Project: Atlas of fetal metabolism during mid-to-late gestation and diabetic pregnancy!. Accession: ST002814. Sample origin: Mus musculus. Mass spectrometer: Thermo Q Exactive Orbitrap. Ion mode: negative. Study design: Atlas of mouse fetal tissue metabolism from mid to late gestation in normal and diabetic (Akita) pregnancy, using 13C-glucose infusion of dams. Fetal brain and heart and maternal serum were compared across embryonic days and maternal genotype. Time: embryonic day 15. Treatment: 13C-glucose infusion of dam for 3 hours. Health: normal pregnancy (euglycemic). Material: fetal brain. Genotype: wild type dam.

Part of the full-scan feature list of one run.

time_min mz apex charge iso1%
26.65 116.927 3.0e4 - -
26.77 182.937 7.0e4 - -
26.77 184.988 2.0e4 - -
26.77 237.132 1.2e4 - -
26.89 166.064 1.9e4 - -
27.00 182.978 3.0e4 - -
27.00 166.030 2.7e4 - -
27.12 184.976 9.7e3 - -
27.18 167.052 2.2e4 - -
27.18 185.026 1.1e4 - -
27.23 79.955 3.4e4 - -
27.23 182.898 2.3e4 - -
27.29 182.973 2.7e4 - -
27.29 83.023 1.4e4 - -
27.46 106.942 3.3e4 - -
27.52 167.052 2.2e4 - -
27.58 182.955 6.7e4 - -
27.63 166.039 1.2e4 - -
